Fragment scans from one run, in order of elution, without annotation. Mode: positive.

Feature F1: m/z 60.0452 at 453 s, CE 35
50.9129 / 3
57.7397 / 3
60.0452 / 100

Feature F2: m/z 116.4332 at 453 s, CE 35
70.0659 / 100

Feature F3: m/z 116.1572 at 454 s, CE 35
70.0659 / 100

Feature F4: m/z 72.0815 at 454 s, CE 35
55.0551 / 100
56.0503 / 7
57.0581 / 33
72.0815 / 76

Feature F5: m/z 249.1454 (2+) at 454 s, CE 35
70.0659 / 100
72.0814 / 16
100.0220 / 17
104.0711 / 17
146.0273 / 48
175.1194 / 19
203.9302 / 18
304.8795 / 19
329.1938 / 19
400.2312 / 36

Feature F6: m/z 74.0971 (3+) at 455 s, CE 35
50.6208 / 4
50.9071 / 3
56.0503 / 15
61.4561 / 4
66.6583 / 3
74.0972 / 100
82.4382 / 4
86.3918 / 3
158.8341 / 4
189.5945 / 3

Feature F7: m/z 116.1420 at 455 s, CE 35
70.0659 / 100

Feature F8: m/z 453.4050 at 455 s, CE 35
70.0659 / 23
116.0709 / 100

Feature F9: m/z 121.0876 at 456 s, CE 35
74.0792 / 100
121.0877 / 34

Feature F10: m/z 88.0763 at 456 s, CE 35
67.0592 / 1
70.0659 / 2
72.0452 / 2
88.0763 / 100

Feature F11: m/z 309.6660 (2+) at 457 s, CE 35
70.0659 / 16
97.1017 / 12
120.0811 / 91
177.1025 / 70
194.0848 / 100
207.6211 / 15
225.0872 / 17
244.1660 / 27
301.1876 / 18
414.2346 / 23

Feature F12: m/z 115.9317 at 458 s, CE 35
70.0659 / 100

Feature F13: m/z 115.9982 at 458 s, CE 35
70.0659 / 100

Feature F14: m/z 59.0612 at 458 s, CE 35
57.0357 / 1
59.0612 / 100

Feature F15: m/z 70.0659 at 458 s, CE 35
68.0502 / 2
70.0659 / 100

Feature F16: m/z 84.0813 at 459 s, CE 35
56.0503 / 11
57.0456 / 6
60.9263 / 5
84.0814 / 100

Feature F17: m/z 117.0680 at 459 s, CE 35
70.0659 / 100
71.0693 / 13

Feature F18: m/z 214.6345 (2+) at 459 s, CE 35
55.0551 / 9
70.0659 / 21
72.0815 / 100
90.0919 / 6
116.0710 / 11
127.0869 / 13
175.1193 / 39
272.1723 / 12
329.1934 / 42
330.1960 / 6

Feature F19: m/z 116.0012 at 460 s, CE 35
70.0659 / 100

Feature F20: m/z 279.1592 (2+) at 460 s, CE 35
57.0708 / 7
70.0659 / 5
72.0816 / 9
101.0715 / 5
149.0236 / 100
329.1934 / 5

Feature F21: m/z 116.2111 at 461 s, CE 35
70.0659 / 100

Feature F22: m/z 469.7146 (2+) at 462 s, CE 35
70.0659 / 100
86.0607 / 31
90.0556 / 26
116.0710 / 76
141.0659 / 33
147.0768 / 46
159.0765 / 28
171.0767 / 52
268.1299 / 33
438.1977 / 49

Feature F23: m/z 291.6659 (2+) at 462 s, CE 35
70.0659 / 100
72.0816 / 75
84.0451 / 41
129.1026 / 69
169.0978 / 28
203.0847 / 26
215.1395 / 38
232.0820 / 50
240.1339 / 31
274.1592 / 27

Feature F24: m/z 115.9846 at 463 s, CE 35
70.0659 / 100

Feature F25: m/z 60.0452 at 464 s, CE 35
59.0612 / 100
60.0452 / 31
60.0565 / 4
60.0816 / 2

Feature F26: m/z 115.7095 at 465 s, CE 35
70.0659 / 100

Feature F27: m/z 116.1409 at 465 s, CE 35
70.0659 / 100

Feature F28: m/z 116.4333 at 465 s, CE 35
70.0659 / 100

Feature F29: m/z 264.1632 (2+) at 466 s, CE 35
70.0659 / 100
72.0815 / 45
84.0814 / 45
86.0972 / 96
129.1025 / 92
207.6212 / 28
244.1659 / 65
246.0975 / 29
301.1872 / 53
414.2354 / 54

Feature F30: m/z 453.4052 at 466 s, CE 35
70.0659 / 24
116.0710 / 100

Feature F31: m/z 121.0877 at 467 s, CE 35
74.0793 / 100
121.0878 / 32

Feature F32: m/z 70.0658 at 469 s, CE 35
68.0503 / 2
70.0659 / 100

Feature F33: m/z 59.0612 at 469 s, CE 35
58.0659 / 1
59.0612 / 100

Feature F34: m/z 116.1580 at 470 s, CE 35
70.0659 / 100

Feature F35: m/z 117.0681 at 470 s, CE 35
70.0659 / 100
71.0693 / 18

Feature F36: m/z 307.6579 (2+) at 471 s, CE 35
70.0659 / 100
127.0869 / 92
143.1182 / 16
155.0817 / 33
175.1193 / 29
255.1461 / 20
279.1473 / 21
329.1931 / 42
460.2336 / 58
461.2370 / 10

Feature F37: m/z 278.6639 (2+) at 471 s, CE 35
70.0659 / 20
72.0815 / 43
101.0715 / 29
104.0534 / 12
129.0661 / 12
149.0236 / 100
175.1192 / 18
255.1455 / 10
329.1933 / 34
428.2620 / 19

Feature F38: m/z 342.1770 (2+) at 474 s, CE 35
70.0659 / 100
127.0870 / 19
129.1026 / 28
155.0815 / 9
226.1550 / 9
272.1718 / 11
278.1483 / 48
278.6488 / 14
329.1935 / 35
458.2361 / 29

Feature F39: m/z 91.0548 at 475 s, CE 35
53.0823 / 8
55.0838 / 11
72.0815 / 34
91.0548 / 100

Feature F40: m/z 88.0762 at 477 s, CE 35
54.9447 / 1
70.0658 / 3
72.0451 / 3
72.8861 / 1
88.0763 / 100

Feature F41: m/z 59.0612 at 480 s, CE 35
58.0660 / 2
59.0612 / 100

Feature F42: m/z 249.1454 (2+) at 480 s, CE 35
70.0659 / 100
72.0816 / 10
100.0221 / 12
104.0711 / 13
141.1024 / 11
146.0271 / 33
175.1193 / 9
255.1451 / 12
329.1936 / 13
400.2310 / 33

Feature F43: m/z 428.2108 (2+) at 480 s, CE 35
70.0659 / 100
127.0869 / 60
155.0815 / 46
171.0765 / 25
175.1191 / 27
255.1452 / 40
272.1720 / 22
304.8709 / 25
312.1665 / 27
570.3022 / 27

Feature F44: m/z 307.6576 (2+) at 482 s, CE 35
70.0659 / 100
104.0534 / 12
127.0869 / 77
155.0818 / 37
175.1193 / 29
255.1454 / 15
279.1469 / 12
312.1673 / 15
329.1937 / 47
460.2339 / 46

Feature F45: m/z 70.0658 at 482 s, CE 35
68.0503 / 2
70.0659 / 100

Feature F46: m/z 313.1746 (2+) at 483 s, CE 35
70.0659 / 100
127.0870 / 34
141.1024 / 17
155.0816 / 19
175.1195 / 28
192.0328 / 60
193.1340 / 23
249.1459 / 60
329.1939 / 28
400.2314 / 72

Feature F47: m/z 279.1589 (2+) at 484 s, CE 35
57.0707 / 5
70.0659 / 11
72.0815 / 14
101.0715 / 8
129.1026 / 5
130.0866 / 5
149.0236 / 100
175.1190 / 6
329.1934 / 11
428.2618 / 7

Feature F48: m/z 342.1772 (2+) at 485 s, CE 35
70.0659 / 100
127.0870 / 24
129.0661 / 11
129.1027 / 19
175.1192 / 12
278.1483 / 70
278.6501 / 20
329.1937 / 39
440.2258 / 17
458.2360 / 33

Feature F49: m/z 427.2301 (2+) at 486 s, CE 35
70.0659 / 60
86.0607 / 70
86.0970 / 30
101.0715 / 27
127.0868 / 25
143.0816 / 42
171.0767 / 100
363.2011 / 49
363.7027 / 22
442.2412 / 86

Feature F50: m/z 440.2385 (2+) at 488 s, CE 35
70.0659 / 85
86.0606 / 17
86.0971 / 29
104.0712 / 35
127.0869 / 100
155.0818 / 97
183.1494 / 20
555.2888 / 16
612.3099 / 42
613.3115 / 16

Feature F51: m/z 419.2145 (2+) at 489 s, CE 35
70.0659 / 100
127.0870 / 71
129.1024 / 19
149.0237 / 23
155.0817 / 54
175.1192 / 21
286.1516 / 37
287.1542 / 17
329.1939 / 18
458.2365 / 17

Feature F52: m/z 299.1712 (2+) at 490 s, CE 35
70.0659 / 100
84.0815 / 35
101.0715 / 27
110.0717 / 46
127.0869 / 26
155.0816 / 27
235.1423 / 55
244.1658 / 25
301.0598 / 35
372.2247 / 32

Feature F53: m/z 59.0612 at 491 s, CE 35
58.0661 / 3
59.0612 / 100

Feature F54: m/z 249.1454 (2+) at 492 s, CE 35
70.0659 / 100
72.0816 / 14
73.0849 / 6
141.1024 / 7
146.0271 / 10
175.1193 / 11
255.1451 / 13
329.1937 / 10
400.2306 / 32
401.2344 / 7

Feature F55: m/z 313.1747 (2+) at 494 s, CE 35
70.0659 / 100
127.0869 / 21
141.1025 / 14
175.1193 / 17
192.0328 / 23
249.1455 / 58
249.6470 / 15
255.1456 / 18
329.1937 / 32
400.2309 / 69

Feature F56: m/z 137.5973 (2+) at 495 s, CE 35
55.0551 / 31
60.0565 / 30
69.6202 / 13
70.0660 / 53
72.0816 / 100
110.0719 / 19
116.0712 / 29
130.0980 / 16
158.0928 / 13
175.1191 / 58

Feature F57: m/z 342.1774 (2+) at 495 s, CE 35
70.0659 / 100
104.0713 / 12
110.0718 / 14
127.0870 / 39
129.1026 / 25
155.0819 / 26
278.1484 / 57
329.1942 / 25
400.2310 / 11
458.2368 / 23

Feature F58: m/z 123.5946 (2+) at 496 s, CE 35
55.0551 / 16
72.0816 / 61
80.0502 / 14
84.0815 / 100
95.0498 / 13
95.0610 / 54
96.0449 / 11
97.0766 / 11
107.0609 / 29
130.0865 / 33

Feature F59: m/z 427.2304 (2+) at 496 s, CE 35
70.0659 / 40
86.0607 / 51
86.0972 / 26
101.0714 / 26
143.0819 / 37
171.0767 / 100
255.1447 / 21
284.1609 / 21
363.2011 / 48
442.2418 / 75

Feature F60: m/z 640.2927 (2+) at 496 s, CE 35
127.0869 / 37
143.0817 / 23
155.0817 / 25
171.0767 / 100
226.1189 / 30
268.1293 / 31
318.1299 / 59
415.1827 / 90
509.2734 / 23
585.2518 / 49

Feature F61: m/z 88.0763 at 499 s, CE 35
69.9063 / 1
70.0659 / 4
72.0451 / 2
75.9012 / 1
88.0763 / 100

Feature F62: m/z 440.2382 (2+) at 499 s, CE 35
70.0659 / 71
86.0606 / 16
86.0971 / 20
104.0711 / 15
127.0869 / 100
143.0817 / 17
155.0817 / 100
183.1494 / 18
555.2889 / 24
612.3104 / 51

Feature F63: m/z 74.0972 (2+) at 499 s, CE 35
56.0503 / 19
56.7438 / 4
57.0344 / 5
57.0539 / 4
61.4410 / 5
66.5287 / 4
66.5386 / 4
69.3486 / 4
74.0972 / 100
76.8748 / 4

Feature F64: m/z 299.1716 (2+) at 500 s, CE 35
70.0659 / 100
84.0816 / 22
110.0718 / 22
127.0869 / 31
129.0661 / 27
129.1027 / 23
235.1423 / 51
244.1666 / 29
301.1874 / 36
372.2249 / 33

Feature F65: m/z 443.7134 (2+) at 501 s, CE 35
70.0659 / 64
86.0607 / 100
101.0715 / 54
129.1026 / 29
143.0818 / 39
171.0767 / 30
329.1938 / 34
379.6847 / 74
380.1861 / 29
460.2342 / 24

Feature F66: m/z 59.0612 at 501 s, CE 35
58.0659 / 3
59.0612 / 100

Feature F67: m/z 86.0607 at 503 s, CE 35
57.0103 / 9
69.0343 / 18
86.0607 / 100

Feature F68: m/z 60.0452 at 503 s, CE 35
57.0333 / 3
57.0498 / 2
60.0452 / 100

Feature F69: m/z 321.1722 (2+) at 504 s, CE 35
60.0452 / 16
70.0659 / 100
117.0662 / 15
127.0869 / 20
141.1025 / 14
175.1193 / 17
249.1454 / 60
255.1454 / 18
329.1934 / 37
400.2305 / 61

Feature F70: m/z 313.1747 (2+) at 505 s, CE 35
70.0659 / 100
127.0868 / 20
141.1026 / 15
155.0820 / 13
175.1196 / 14
192.0328 / 45
249.1454 / 48
255.1456 / 15
329.1934 / 31
400.2307 / 66

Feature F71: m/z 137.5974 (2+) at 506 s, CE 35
59.2070 / 20
60.0565 / 34
66.5422 / 19
70.0659 / 50
72.0816 / 100
97.2086 / 19
115.8008 / 18
116.0710 / 35
171.8121 / 22
175.1191 / 42

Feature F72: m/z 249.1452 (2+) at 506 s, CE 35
70.0659 / 100
84.0814 / 10
110.0717 / 7
132.0119 / 17
141.1026 / 10
146.0272 / 24
175.1191 / 10
255.1454 / 11
329.1935 / 15
400.2307 / 36

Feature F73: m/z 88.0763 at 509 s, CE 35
50.0713 / 1
66.8886 / 1
70.0659 / 4
72.0452 / 2
88.0763 / 100

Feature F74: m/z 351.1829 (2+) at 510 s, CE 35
70.0659 / 69
72.0816 / 26
86.0607 / 88
86.0972 / 64
129.1025 / 67
143.1182 / 100
266.1298 / 94
266.6316 / 28
418.2052 / 42
531.2529 / 36

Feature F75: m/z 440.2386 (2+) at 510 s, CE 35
70.0659 / 93
86.0971 / 22
127.0869 / 97
155.0817 / 100
171.0766 / 16
183.1493 / 20
255.1455 / 26
555.2891 / 30
612.3108 / 54
613.3113 / 16

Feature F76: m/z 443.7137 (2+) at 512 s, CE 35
86.0607 / 100
101.0715 / 52
143.0818 / 29
171.0767 / 26
299.1353 / 28
329.1934 / 27
379.6846 / 79
380.1863 / 36
460.2339 / 24
645.3145 / 24

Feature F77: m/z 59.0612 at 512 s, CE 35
58.0660 / 1
59.0612 / 100

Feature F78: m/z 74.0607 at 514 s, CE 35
56.0503 / 100
57.0343 / 28
74.0608 / 82

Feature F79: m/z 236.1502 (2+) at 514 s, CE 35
70.0659 / 100
72.0816 / 24
84.0450 / 27
84.0813 / 30
113.0602 / 21
129.1025 / 89
130.0502 / 32
172.0429 / 17
236.1500 / 17
304.8622 / 20

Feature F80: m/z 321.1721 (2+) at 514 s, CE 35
60.0452 / 17
70.0659 / 100
117.0662 / 15
127.0869 / 19
141.1023 / 15
175.1192 / 14
249.1453 / 54
255.1454 / 17
329.1933 / 32
400.2305 / 60

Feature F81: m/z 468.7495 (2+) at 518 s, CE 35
70.0659 / 98
86.0972 / 34
110.0717 / 21
127.0869 / 99
129.1026 / 28
155.0818 / 100
183.1496 / 20
212.0949 / 19
612.3109 / 42
669.3320 / 49

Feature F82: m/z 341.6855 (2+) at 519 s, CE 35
70.0659 / 90
101.0714 / 14
115.0870 / 14
127.0870 / 25
155.0818 / 16
175.1194 / 12
192.0327 / 100
277.6562 / 48
329.1938 / 41
457.2514 / 30

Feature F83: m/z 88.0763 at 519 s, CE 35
65.9227 / 1
70.0659 / 4
72.0452 / 2
88.0763 / 100

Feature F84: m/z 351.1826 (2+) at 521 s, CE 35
68.0502 / 11
86.0607 / 71
86.0971 / 54
143.1181 / 95
171.0767 / 13
215.1143 / 14
266.1299 / 100
266.6312 / 24
418.2047 / 44
531.2521 / 30

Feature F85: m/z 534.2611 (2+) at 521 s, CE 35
84.0816 / 24
127.0869 / 96
129.1026 / 95
141.1024 / 20
155.0817 / 100
186.1243 / 27
208.1084 / 20
226.1187 / 35
229.1189 / 25
283.1398 / 30

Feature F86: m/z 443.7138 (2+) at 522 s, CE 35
86.0607 / 100
101.0715 / 53
143.0817 / 28
171.0766 / 33
299.1352 / 33
329.1935 / 34
379.6847 / 81
380.1859 / 42
460.2341 / 31
645.3140 / 24

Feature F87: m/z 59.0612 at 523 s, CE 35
58.0660 / 1
59.0612 / 100

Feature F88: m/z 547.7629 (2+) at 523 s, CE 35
127.0869 / 63
147.0768 / 49
155.0816 / 55
169.0974 / 40
171.0767 / 38
343.1731 / 80
513.2424 / 100
752.3682 / 49
780.3632 / 100
781.3672 / 49

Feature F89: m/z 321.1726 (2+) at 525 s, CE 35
60.0453 / 21
69.0707 / 21
70.0659 / 100
95.0861 / 18
97.1018 / 18
249.1454 / 44
255.1456 / 17
303.3048 / 17
329.1937 / 30
400.2308 / 54

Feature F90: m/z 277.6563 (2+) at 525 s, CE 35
70.0659 / 100
84.0815 / 69
115.0871 / 11
127.0871 / 12
129.1027 / 18
175.1196 / 12
261.1270 / 13
329.1932 / 19
400.2302 / 17
457.2527 / 11

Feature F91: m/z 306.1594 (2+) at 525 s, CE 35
60.0564 / 9
70.0659 / 43
112.0873 / 10
127.0869 / 6
158.0930 / 6
175.1192 / 40
246.1276 / 6
247.1116 / 8
289.1332 / 23
306.1599 / 100

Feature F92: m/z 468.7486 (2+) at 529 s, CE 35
70.0659 / 75
86.0608 / 16
86.0972 / 35
127.0870 / 83
143.0819 / 16
155.0818 / 100
171.0764 / 17
612.3109 / 25
669.3337 / 47
670.3336 / 17

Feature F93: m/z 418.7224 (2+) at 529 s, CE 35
70.0659 / 100
84.0816 / 20
115.0872 / 18
127.0870 / 50
129.1025 / 25
149.0239 / 21
155.0818 / 43
175.1194 / 18
226.1192 / 24
329.1934 / 34

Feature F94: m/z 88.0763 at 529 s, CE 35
70.0660 / 3
72.0452 / 1
88.0764 / 100

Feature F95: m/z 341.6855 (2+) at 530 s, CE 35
70.0659 / 100
101.0715 / 19
115.0871 / 17
127.0870 / 24
175.1192 / 17
226.1191 / 15
277.6564 / 54
278.1580 / 16
329.1937 / 42
457.2524 / 30

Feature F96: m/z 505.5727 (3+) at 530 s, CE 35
110.0719 / 49
127.0871 / 44
133.0611 / 39
171.0768 / 52
229.1189 / 55
244.0932 / 46
258.0993 / 53
275.1257 / 100
284.1245 / 35
304.8733 / 38

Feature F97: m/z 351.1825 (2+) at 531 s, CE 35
86.0607 / 76
86.0971 / 63
143.1182 / 92
171.0767 / 17
215.1141 / 20
232.1407 / 15
266.1302 / 100
266.6310 / 27
418.2052 / 48
531.2532 / 35

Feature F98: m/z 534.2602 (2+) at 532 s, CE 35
84.0816 / 27
127.0870 / 100
129.1027 / 75
155.0818 / 80
186.1242 / 24
202.8059 / 18
208.1088 / 17
226.1192 / 34
229.1185 / 36
283.1414 / 16

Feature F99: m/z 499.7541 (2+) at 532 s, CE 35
70.0660 / 100
84.0816 / 11
86.0608 / 12
86.0971 / 18
127.0870 / 66
155.0818 / 43
187.1080 / 54
226.1192 / 10
244.1296 / 10
773.3888 / 11

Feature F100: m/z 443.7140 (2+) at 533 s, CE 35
70.0660 / 81
86.0608 / 100
101.0715 / 61
143.0818 / 34
171.0772 / 39
299.1356 / 36
329.1938 / 35
379.6850 / 58
380.1848 / 29
460.2346 / 30

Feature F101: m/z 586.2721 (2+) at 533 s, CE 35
84.0815 / 8
127.0869 / 37
155.0818 / 44
171.0770 / 9
187.1081 / 100
217.1189 / 10
244.1297 / 34
900.4202 / 8
928.4111 / 11
985.4332 / 19

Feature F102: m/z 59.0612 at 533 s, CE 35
58.0661 / 1
59.0356 / 1
59.0613 / 100

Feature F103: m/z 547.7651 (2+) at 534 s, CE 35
127.0870 / 27
141.1024 / 27
147.0768 / 42
155.0819 / 36
169.0977 / 35
343.1730 / 58
513.2424 / 78
752.3679 / 48
780.3635 / 100
781.3649 / 42

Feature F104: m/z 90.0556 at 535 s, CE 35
66.9806 / 12
72.0452 / 100
72.0816 / 89
90.0557 / 44

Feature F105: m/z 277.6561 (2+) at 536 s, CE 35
70.0659 / 100
127.0869 / 58
155.0817 / 22
175.1193 / 17
249.1453 / 11
255.1453 / 18
312.1667 / 9
329.1934 / 21
400.2306 / 52
401.2334 / 8

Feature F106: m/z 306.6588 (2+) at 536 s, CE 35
70.0659 / 100
84.0814 / 9
127.0869 / 37
155.0818 / 12
175.1194 / 32
203.5425 / 10
278.1487 / 18
329.1937 / 25
440.2253 / 9
458.2362 / 14

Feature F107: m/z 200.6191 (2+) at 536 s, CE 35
70.0659 / 69
84.0451 / 36
90.0555 / 38
101.0715 / 33
127.0868 / 23
136.5896 / 36
155.0819 / 25
175.1193 / 100
272.1712 / 41
329.1940 / 52

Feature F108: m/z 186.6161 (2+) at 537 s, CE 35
70.0659 / 97
84.0815 / 37
88.0222 / 95
127.0868 / 56
129.1027 / 35
141.0664 / 30
141.1027 / 26
170.0818 / 27
202.7952 / 75
304.8722 / 100

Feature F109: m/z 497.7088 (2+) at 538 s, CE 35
70.0659 / 100
84.0451 / 32
86.0607 / 22
102.0555 / 32
127.0870 / 21
165.1028 / 24
171.0766 / 22
187.0716 / 43
333.1562 / 15
436.1824 / 18

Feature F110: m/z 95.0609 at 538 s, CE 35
61.9739 / 5
61.9923 / 6
68.0502 / 17
69.0454 / 7
70.0208 / 5
70.0544 / 4
87.0225 / 5
95.0610 / 100

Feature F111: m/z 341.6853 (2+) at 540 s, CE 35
70.0659 / 100
101.0715 / 14
115.0870 / 14
127.0869 / 19
155.0818 / 13
175.1193 / 12
277.6562 / 40
329.1935 / 34
439.2417 / 29
457.2522 / 21

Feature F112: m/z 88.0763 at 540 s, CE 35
69.0743 / 1
70.0659 / 4
72.0452 / 2
82.9089 / 1
88.0763 / 100

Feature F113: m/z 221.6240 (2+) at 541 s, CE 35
58.0659 / 23
86.0607 / 100
119.0495 / 43
163.0390 / 21
175.1193 / 41
178.1230 / 51
221.6246 / 23
272.1714 / 27
304.8778 / 22
329.1928 / 44

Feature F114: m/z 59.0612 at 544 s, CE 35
58.0659 / 1
59.0351 / 1
59.0612 / 100
59.0866 / 1

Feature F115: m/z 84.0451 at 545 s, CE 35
51.9501 / 6
56.0503 / 62
64.0300 / 6
84.0451 / 100

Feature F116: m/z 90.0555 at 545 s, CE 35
50.9051 / 17
72.0451 / 24
72.0816 / 44
76.0064 / 16
90.0556 / 100

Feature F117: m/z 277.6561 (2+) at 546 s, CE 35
70.0659 / 100
127.0869 / 65
155.0818 / 29
175.1193 / 14
249.1458 / 13
255.1456 / 20
312.1665 / 10
329.1937 / 23
400.2307 / 65
401.2330 / 9

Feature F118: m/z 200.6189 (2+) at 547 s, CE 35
70.0659 / 51
84.0451 / 13
101.0715 / 28
127.0869 / 22
129.0663 / 18
155.0818 / 14
175.1193 / 100
272.1720 / 41
304.8692 / 14
329.1936 / 43

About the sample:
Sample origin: Bacteroides thetaiotaomicron
Instrument: Thermo Q-Exactive HF
Material: microbial cells
Strain: ATCC 29148
Treatment: 13C-labelled inulin tracer
Time: 24 h
Method: HILIC-HRMS
Run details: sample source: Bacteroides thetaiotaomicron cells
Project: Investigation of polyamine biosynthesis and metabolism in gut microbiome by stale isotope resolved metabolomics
